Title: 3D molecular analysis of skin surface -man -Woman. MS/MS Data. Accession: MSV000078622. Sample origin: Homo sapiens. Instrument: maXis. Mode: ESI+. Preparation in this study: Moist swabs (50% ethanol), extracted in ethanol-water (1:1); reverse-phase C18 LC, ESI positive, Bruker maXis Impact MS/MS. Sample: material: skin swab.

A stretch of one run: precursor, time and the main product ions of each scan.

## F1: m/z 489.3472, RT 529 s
111.1175 42
116.0555 40
168.2171 33
195.1943 55
207.1055 33
209.1154 53
216.9294 38
226.9450 81
232.9480 43
233.1118 100
234.1197 57
236.0049 37
257.0985 41
284.9206 49
379.3494 39
389.4601 45
424.3578 56
437.9335 30
453.8448 33
487.3228 52
487.3929 55
487.8151 44

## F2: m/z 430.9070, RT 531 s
158.9695 24
202.9022 21
210.9934 20
221.2217 19
225.0750 17
226.9509 100
240.9905 20
269.8329 24
294.9417 22
357.1948 34
362.9220 27
363.9338 28
365.1320 23
410.3507 30
411.3552 43
411.3875 25
413.3356 20
428.1961 26
428.2579 20
428.3498 22
429.2493 18
429.3222 19

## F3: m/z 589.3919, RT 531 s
184.8815 70
219.2044 69
235.0947 84
235.1404 88
252.8779 67
278.1847 88
323.1930 52
333.1624 100
375.2978 56
395.3071 79
411.3633 52
429.2800 72
430.9187 51
454.9057 51
456.8416 57
475.2934 61
477.3394 48
483.3680 43
535.2676 66
546.2181 64
587.4008 100
587.4271 98

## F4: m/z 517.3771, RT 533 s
107.0928 7
157.1054 8
226.9502 12
233.1152 7
234.1283 8
242.9349 7
243.9348 10
261.1098 7
261.1382 10
283.2602 7
324.3642 7
378.8148 6
432.0185 7
433.7619 6
444.1577 6
451.3159 7
452.2098 7
470.7655 7
481.3091 10
485.2383 7
515.3715 14
517.3825 100

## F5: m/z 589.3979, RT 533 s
158.9644 16
207.0913 14
215.1275 16
216.9266 17
245.0677 14
255.2383 22
267.3083 16
276.1733 20
333.1769 17
388.8635 22
497.9785 15
518.3608 13
545.4091 13
552.4365 17
553.3818 13
553.8642 14
570.4441 14
586.4539 18
587.3632 18
587.4130 23
587.4617 16
589.4056 100

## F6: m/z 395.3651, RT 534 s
130.0750 20
133.0979 12
137.1373 12
147.1159 22
158.0348 13
221.1300 15
227.1730 23
239.1741 23
241.2007 17
243.2017 20
261.2513 21
289.2847 23
299.2782 8
327.2851 20
342.1557 23
357.3491 14
377.2592 13
379.9469 5
393.1692 8
393.2245 12
395.3697 100

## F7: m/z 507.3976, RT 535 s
119.0877 14
164.0715 15
205.1251 17
214.1886 12
223.1345 25
266.7295 9
303.8961 10
364.3057 7
372.1966 20
404.7693 16
405.2904 13
412.0339 11
442.8710 10
466.3453 11
467.3494 7
468.7985 8
504.3414 23
504.3522 10
504.3710 27
505.3542 20
505.3893 14
507.3997 100

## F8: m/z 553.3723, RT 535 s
121.1009 63
126.8313 39
130.0955 52
154.0939 49
270.2844 39
274.2583 47
365.3207 46
424.3213 42
430.9148 57
487.2580 44
492.2435 39
493.3569 61
537.0745 48
537.4250 73
538.4222 42
550.4316 71
550.6257 100
550.6931 47
551.3322 49
551.3726 67
551.4247 78
551.6463 42

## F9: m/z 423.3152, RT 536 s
95.0522 65
110.8765 49
184.8897 55
187.1482 66
218.9279 52
226.9602 99
228.9525 62
254.0603 61
285.2233 45
294.9453 48
328.0814 75
362.1739 63
386.3518 49
401.8239 44
402.0074 72
403.3414 48
406.3289 44
411.0487 51
420.8312 49
421.2111 53
421.2928 55
421.3438 100

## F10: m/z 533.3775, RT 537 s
191.1062 9
209.9309 13
226.9542 15
279.1483 14
293.1330 10
337.2146 18
352.8335 12
373.3033 16
376.2934 13
388.2516 11
408.3092 10
419.3260 9
421.3622 10
463.3152 14
465.3487 9
528.0078 9
530.3705 10
531.3793 20
531.8565 17
533.3834 100

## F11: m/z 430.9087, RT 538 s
109.0668 22
158.9683 27
159.1176 25
175.1118 22
201.1228 23
210.9963 27
218.2066 33
226.9517 100
227.1730 19
227.9567 39
294.9389 41
296.9482 20
301.0506 19
318.8744 24
362.9319 76
363.9220 24
412.3651 19
428.7318 24
429.2698 20
429.2870 29
429.3259 24
429.3679 63

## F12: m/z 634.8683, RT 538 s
145.1046 23
146.8938 21
158.9669 22
165.8609 25
197.0759 22
207.0999 21
226.9478 61
227.9572 22
251.1811 30
289.1459 22
294.9384 24
362.9219 100
430.9200 34
430.9601 24
435.3177 26
562.4221 23
563.2626 23
564.2881 23
569.0023 21
590.0260 27
631.4348 34
632.7769 28

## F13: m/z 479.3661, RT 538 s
177.1271 16
243.1179 17
282.6910 10
325.1712 18
331.1709 13
341.7471 14
402.2547 4
407.7382 8
433.9733 4
438.6921 5
439.3093 18
440.8124 5
443.3652 9
461.2743 12
476.2746 16
476.3333 14
476.4701 16
476.8047 5
477.3514 87
477.4133 13
479.3697 100

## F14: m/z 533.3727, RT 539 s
165.1284 6
226.9543 15
249.1046 12
252.2229 6
277.1463 6
294.9398 5
296.8725 7
297.7202 7
401.8991 5
434.8690 6
447.4056 6
461.3721 6
466.3576 6
489.8038 6
498.8978 6
505.3514 6
518.2606 6
529.9800 6
530.3971 6
531.2888 5
531.3660 5
533.3787 100

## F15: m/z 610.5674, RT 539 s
119.0832 23
181.1066 22
193.0894 28
267.1519 24
276.2259 24
283.2580 26
311.2980 61
311.3452 30
336.9269 23
351.3504 21
354.3317 23
391.3121 25
411.3629 25
469.3884 22
477.3346 25
483.8446 42
545.3759 30
551.0427 29
590.3784 22
591.7769 22
607.4291 23
610.5753 100

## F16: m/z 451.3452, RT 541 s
178.9861 25
237.1278 19
281.2336 22
337.8431 13
368.8094 20
370.8227 30
373.6836 24
381.3172 23
383.3059 15
392.2813 17
395.3780 14
413.2677 20
433.5211 21
436.3807 57
436.9010 15
449.3681 33
451.3496 100

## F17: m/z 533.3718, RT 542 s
144.8626 60
158.9770 78
203.0327 57
214.1536 78
226.9422 79
249.0785 57
249.7763 62
323.6513 81
336.7980 60
423.3378 51
434.1517 67
465.3486 63
481.4708 54
496.8023 68
510.0924 56
513.2485 68
517.3871 59
521.8359 86
523.6309 51
525.8467 83
531.2920 60
531.4105 100

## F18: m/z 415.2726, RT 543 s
135.0522 26
173.0294 21
232.9178 19
232.9421 11
324.7588 18
357.1536 15
360.8569 7
395.3627 16
412.3936 13
412.7332 12
413.2858 42
415.2782 100

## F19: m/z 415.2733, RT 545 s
147.1109 29
219.0865 36
245.2109 9
250.0058 23
271.2110 6
288.8446 24
290.2739 18
301.2094 19
346.2283 25
395.3900 11
399.0236 14
413.2814 20
413.3597 17
415.2738 100

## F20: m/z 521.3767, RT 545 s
144.9774 69
146.1084 67
170.0705 84
184.8814 58
263.1591 48
319.1551 63
329.2393 100
397.2213 52
433.3265 57
435.2220 45
454.8460 54
456.2989 61
456.8390 54
478.3398 69
488.3427 75
498.2981 64
507.3940 58
518.3514 55
518.8410 78
519.3287 69
519.3626 55
519.3980 54

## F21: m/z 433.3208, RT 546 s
76.1072 16
139.1420 19
149.0583 21
158.9644 24
161.9216 21
201.1623 26
226.9061 21
226.9538 87
233.1607 28
252.8775 24
268.2854 18
294.9383 14
295.9715 15
352.1794 17
365.1303 41
388.8595 23
395.3506 24
428.4432 22
429.3789 20
430.3569 24
431.2817 30
433.3240 100

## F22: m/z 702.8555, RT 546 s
159.9673 21
215.0690 23
215.9836 22
226.9499 55
288.9767 17
294.1868 24
294.9348 18
362.9261 48
365.1494 19
376.2121 18
387.8279 20
404.2451 18
430.9141 100
431.9026 18
432.9290 19
450.2986 20
451.1141 20
498.8937 21
505.4144 22
672.4163 19
684.4434 19
699.5013 18

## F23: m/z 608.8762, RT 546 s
109.1021 20
147.1207 16
150.0222 18
200.9507 28
226.1811 20
226.9510 24
279.3510 20
283.2612 38
284.2641 20
292.7411 18
309.2908 16
311.2920 100
326.3055 24
336.6846 19
344.3214 18
345.3328 17
472.9040 19
514.8727 19
561.0209 25
572.3542 20
605.6030 20
608.8801 25

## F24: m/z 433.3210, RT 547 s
96.0230 23
158.9678 33
185.8952 15
193.8898 25
205.1540 24
221.1242 23
226.9517 100
227.9539 19
243.0312 25
294.9361 31
320.8665 28
365.1252 25
388.8677 22
393.3526 34
415.3536 22
430.2955 23
430.3739 13
431.2088 27
431.3134 36
431.3696 28

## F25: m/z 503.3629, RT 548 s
107.1362 40
143.0739 96
191.9492 13
226.9543 64
292.1662 79
296.8662 89
320.8539 100
320.8788 68
334.7048 55
388.8442 53
396.8246 53
407.3046 77
433.2857 89
438.1174 94
441.3102 64
441.3395 85
484.9406 23
500.3936 64
501.2845 53
501.3505 98

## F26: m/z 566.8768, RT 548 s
90.9773 25
131.9592 23
137.0558 25
144.9801 27
164.1123 32
198.2010 19
226.9524 56
289.0988 20
294.9369 37
294.9762 22
296.9245 21
312.2208 18
362.9266 100
395.3669 21
411.3445 47
413.3765 22
429.2680 23
430.9166 34
455.3689 17
564.3445 56
564.4251 22
564.8517 24

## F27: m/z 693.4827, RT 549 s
139.0365 33
161.1351 53
203.9158 34
255.0540 46
262.1112 34
277.1866 47
280.1536 39
309.2701 39
362.9225 35
369.2766 37
409.3598 41
420.9131 40
486.9062 40
593.5756 37
622.4460 31
629.2277 40
629.5393 31
639.4136 33
688.4177 35
690.4529 72
691.4677 100
691.5128 59

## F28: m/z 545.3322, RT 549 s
135.0014 24
207.9516 17
287.0516 9
289.1428 13
349.7561 16
433.3271 14
448.8431 14
471.2410 19
474.9901 16
475.5759 10
477.3581 100
478.3521 45
478.4493 9
478.9675 15
479.1418 11
480.3930 14
503.3453 16
504.2656 12
507.3139 10
509.4186 21
542.8420 19
543.3931 29

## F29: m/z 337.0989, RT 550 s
123.1134 17
134.9991 13
157.9949 16
163.1448 17
190.1115 15
251.2381 21
252.7579 12
253.8317 10
319.3476 9
321.2319 6
321.3119 22
322.1065 9
322.3780 4
335.1455 20
335.1966 8
337.1038 100

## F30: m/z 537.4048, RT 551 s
165.9507 24
197.1096 45
228.8532 40
255.1525 32
279.0885 28
300.8126 5
315.0335 8
336.8419 25
336.9317 44
356.3116 19
368.8215 36
467.3690 13
469.3762 25
471.3082 38
481.3662 25
489.8091 18
499.3655 32
502.4302 29
511.2260 34
535.3232 34
535.3924 63
537.4127 100

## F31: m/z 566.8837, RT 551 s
135.9257 20
158.9653 40
172.9457 17
192.1063 26
226.9529 44
227.9538 28
295.1949 19
296.1943 21
309.8443 17
362.9235 25
363.9242 17
364.9329 17
430.9141 100
430.9686 22
431.9172 18
432.9294 17
496.3013 23
498.9007 24
525.3176 20
563.8630 21
564.3488 28
566.8822 21

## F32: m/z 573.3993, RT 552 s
226.9508 39
239.1033 45
242.9256 42
277.1566 57
317.1735 100
318.1781 56
338.1105 42
362.9318 42
377.7696 41
429.1976 49
430.9133 39
448.8850 42
468.7552 44
472.4945 56
499.3830 48
501.3509 40
516.9117 48
531.4892 43
552.3990 44
560.3000 49
570.8745 51
571.3980 95

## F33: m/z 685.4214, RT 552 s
90.9772 22
175.9556 24
190.0483 28
214.0138 22
226.9451 17
233.0666 22
268.2789 25
283.2836 19
334.9121 26
344.2242 18
351.2388 24
429.2677 17
441.2012 24
560.0457 23
560.1210 20
610.9833 21
616.4318 21
682.5710 19
682.6952 23
683.0905 27
683.4964 48
685.4316 100

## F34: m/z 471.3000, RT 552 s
128.9515 57
181.9542 91
205.0741 83
215.1129 77
216.7918 36
222.8618 47
226.9511 74
252.9792 66
269.9507 72
288.9226 77
336.8344 64
360.3088 83
401.2890 66
402.2936 64
406.2084 100
428.1591 51
431.4023 89
451.3806 70
469.3504 62

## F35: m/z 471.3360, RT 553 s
190.2211 9
203.1120 11
224.1949 8
265.9530 7
280.2299 9
281.0368 10
294.7981 10
329.7055 11
334.8392 7
337.1047 7
355.8794 10
395.6910 9
397.4112 8
401.3063 9
413.2506 10
421.4314 9
433.3101 13
468.3716 7
469.1516 7
469.2551 9
469.3284 8
471.3423 100

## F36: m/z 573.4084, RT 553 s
162.0609 59
291.1835 27
317.1740 100
318.1923 50
319.1907 27
337.1157 31
355.3239 44
362.9316 30
369.1958 23
371.3943 40
413.3720 42
415.3897 32
445.3244 31
447.8860 27
459.3227 24
507.3986 29
509.2968 33
557.4015 23
569.6385 32
571.4074 32
571.4547 30
571.4974 26

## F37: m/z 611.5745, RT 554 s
106.0839 34
133.1001 18
149.1337 21
168.0365 18
172.0359 17
226.9480 18
227.9596 18
282.2895 18
283.2669 56
300.2568 22
311.2937 23
312.3154 21
316.1966 20
326.3099 18
423.3637 18
424.4071 19
482.7073 18
498.2049 18
547.3722 20
578.3745 18
607.6718 19
611.5772 100

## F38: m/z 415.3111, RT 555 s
120.0889 22
216.9148 17
226.9547 19
274.1988 6
326.9789 8
390.7771 17
393.4809 5
396.3682 12
402.3464 13
413.2506 15
413.2970 27
413.3922 22
413.7119 14
415.3171 100

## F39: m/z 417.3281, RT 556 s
192.2303 71
226.9421 94
235.7573 65
305.1289 47
341.9457 29
342.7412 63
347.8859 37
368.8976 74
384.1990 80
384.2419 39
386.1717 67
389.2050 47
393.3546 59
410.0765 69
414.8504 100
415.3188 65

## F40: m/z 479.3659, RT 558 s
177.0926 34
226.9570 40
329.2466 49
343.1650 38
411.7023 46
415.3084 44
435.3508 33
439.1297 28
441.3054 44
441.9789 18
446.7956 46
462.3818 40
473.1953 13
477.3435 69
477.3738 30
479.3706 100

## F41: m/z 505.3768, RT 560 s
174.9987 67
175.9531 49
195.7901 58
203.0414 54
219.1369 76
226.9543 52
227.9569 79
307.1561 51
313.8618 61
320.8681 52
370.0687 54
388.8527 64
420.1537 93
421.1990 57
437.1722 55
437.8342 54
475.3850 51
485.3791 49
502.3367 100
503.3007 58
503.3737 55
503.4102 58

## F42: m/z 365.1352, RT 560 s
90.8862 2
124.9310 2
144.1162 5
152.0796 5
158.9629 6
159.1328 2
159.9750 5
226.9523 15
227.2422 3
227.9539 4
243.1062 3
248.8839 3
256.0277 4
282.2965 2
297.1063 3
314.8288 3
319.1200 3
323.7160 3
330.9431 2
362.2839 5
363.2119 3
365.1371 100

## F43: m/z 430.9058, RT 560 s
117.0721 8
158.9617 12
175.8475 12
191.9023 10
199.8380 12
215.1364 10
219.2459 10
226.9523 100
231.1806 11
257.1850 10
294.9439 15
318.8925 9
345.2703 8
362.9202 9
363.9332 9
394.3583 14
411.0247 11
411.3673 19
412.3695 9
427.6736 7
429.3063 18
429.3687 14

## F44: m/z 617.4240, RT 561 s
231.1413 69
269.2320 46
269.9575 47
287.1595 49
335.1747 92
363.2506 50
391.3011 54
411.3435 43
448.3458 53
480.3756 43
527.4183 42
568.5045 49
574.3804 57
584.3691 77
605.9172 51
614.3980 62
615.0173 46
615.4236 100
615.4987 53
615.5728 43
615.7456 63
615.8839 51

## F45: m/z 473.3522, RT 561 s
96.0816 73
107.0580 100
132.9924 89
192.1092 84
200.1674 73
205.0173 79
211.7779 61
224.0284 60
226.9488 82
226.9724 66
254.2062 79
268.9611 61
270.9789 63
333.2028 60
336.9189 97
362.3409 60
412.3576 61
430.3711 65
450.2825 68
453.1633 69
471.2845 74
471.3446 69

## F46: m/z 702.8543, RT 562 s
158.9615 19
226.9508 100
236.9419 17
294.9422 19
343.1988 16
362.9269 30
364.9294 32
430.9142 35
431.9247 17
498.8977 26
522.6618 17
533.3683 16
566.6649 16
566.8906 35
567.8216 18
569.9531 17
634.8462 22
677.4900 18
699.8444 20
700.6450 29
700.7819 20
702.8633 20

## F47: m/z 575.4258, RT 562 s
175.0304 21
179.0398 18
191.1064 20
226.2563 23
226.9472 21
234.1195 20
238.1413 27
242.9414 17
320.1917 18
365.1406 25
393.3474 18
429.2971 17
457.3378 17
508.1350 21
525.7651 21
533.2764 18
538.5706 22
543.8862 25
555.6323 21
573.2794 19
573.4069 48
575.4283 100

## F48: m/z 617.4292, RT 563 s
201.0241 83
203.9100 100
219.1780 94
226.9542 91
242.9256 96
255.0571 74
265.9369 70
294.9350 70
336.9368 87
407.2923 70
411.3676 59
412.3571 61
412.3854 87
413.1254 57
413.3641 78
415.9580 74
549.4047 65
577.2409 61
613.5839 65
614.3422 63
614.4568 59
615.4547 70

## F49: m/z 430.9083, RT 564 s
78.0116 10
109.8768 10
133.0611 16
133.1414 12
140.9769 12
144.9798 12
158.9627 19
159.9672 12
184.8895 13
226.9518 100
227.9617 10
292.9147 10
294.9367 40
295.9489 14
301.2853 10
362.9298 65
365.1416 10
374.2727 13
426.8745 13
428.2783 9
429.3221 14
429.3555 15

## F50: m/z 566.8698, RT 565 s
79.9787 15
90.9752 19
138.1085 13
151.1138 13
158.9719 16
220.2517 19
226.9514 44
227.9550 32
254.2279 16
294.9341 46
294.9451 27
311.1873 17
332.7917 14
362.9262 100
366.9047 15
430.8985 62
430.9557 14
431.9066 17
452.3408 18
530.2828 19
559.3673 16
564.4365 33

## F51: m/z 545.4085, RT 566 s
105.9609 10
106.9527 9
158.9605 7
163.1141 7
227.1189 7
259.0201 7
261.1558 8
270.9783 7
276.9410 9
289.1813 7
341.0481 7
350.8023 7
352.1456 9
388.8318 8
412.0819 6
413.2626 6
448.8762 8
497.2189 7
501.7606 7
542.1273 7
543.3834 12
545.4150 100

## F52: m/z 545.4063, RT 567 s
153.1292 12
155.0712 13
261.1418 10
318.8281 11
367.1411 10
369.3487 10
385.2256 14
393.3268 10
443.0800 10
462.5060 11
469.8156 11
470.7782 11
477.3613 12
480.3721 10
501.3595 11
506.3991 12
527.3535 12
539.2025 10
542.0069 13
542.3452 12
543.3928 22
545.4138 100

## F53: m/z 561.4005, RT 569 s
218.9275 19
226.8341 35
294.9348 32
302.1705 38
316.1895 36
362.9240 31
404.9136 23
421.3742 35
427.9284 28
428.2455 30
430.9062 21
461.3083 30
501.3017 31
513.2662 22
545.5112 31
558.1395 43
558.3417 36
558.3979 43
558.4781 22
559.3345 54
559.4043 100

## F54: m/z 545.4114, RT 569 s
131.1577 11
212.0499 12
261.1515 12
303.1885 14
327.7928 11
335.3493 11
341.0189 14
430.9145 13
447.2754 17
450.8647 13
462.7672 13
474.3868 12
486.3041 14
502.3138 13
503.2332 18
503.3805 11
513.8526 13
536.8481 11
541.2474 13
543.4075 26
543.5651 13
545.4146 100

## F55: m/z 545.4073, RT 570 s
107.0907 16
112.9270 12
121.9653 11
180.9807 9
242.9253 9
261.1449 12
289.1693 8
304.3434 11
310.3205 10
320.0516 16
338.8645 8
396.8080 11
447.4098 11
459.3735 12
476.3436 9
479.3656 11
480.3898 11
505.5706 12
514.3305 10
542.5767 11
543.4008 28
545.4144 100

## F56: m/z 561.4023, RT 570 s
155.1430 21
218.9214 18
219.0981 12
249.1064 12
251.1304 13
261.1449 13
338.1101 16
357.0515 15
402.2942 11
458.0052 16
476.9345 16
493.3694 14
502.6882 13
545.0970 17
551.4913 15
551.6689 13
557.4199 11
558.4152 13
559.1218 11
559.3853 19
559.4452 11
561.4076 100

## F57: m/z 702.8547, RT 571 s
158.9658 39
197.1205 27
205.0396 25
224.2066 25
226.9495 100
329.1706 28
391.1946 29
408.1156 23
430.9129 30
445.2526 25
498.8962 35
537.9319 26
566.8959 86
634.8714 30
658.7724 27
665.4354 27
684.3022 29
700.4814 44
700.5167 39
700.5695 25
700.6432 41
702.8557 33

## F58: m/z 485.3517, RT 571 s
154.9720 17
289.1456 14
358.4445 15
374.3303 22
420.8919 12
478.7445 8
483.2100 15
485.3572 100

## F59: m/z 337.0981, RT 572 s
136.0671 44
183.9218 30
212.1918 76
245.1266 100
251.1052 32
269.2543 51
303.3027 29
311.8089 67
331.6670 48

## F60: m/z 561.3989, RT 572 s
109.9498 37
218.9126 81
226.9539 75
258.1590 33
302.2360 33
305.1774 82
359.2098 61
360.9094 53
415.3326 70
417.3470 70
447.7972 58
488.9981 40
493.3835 75
497.2987 47
507.4027 56
548.4061 70
554.5806 32
559.3454 58
559.3961 100
559.4368 46
559.5271 63
559.7437 28
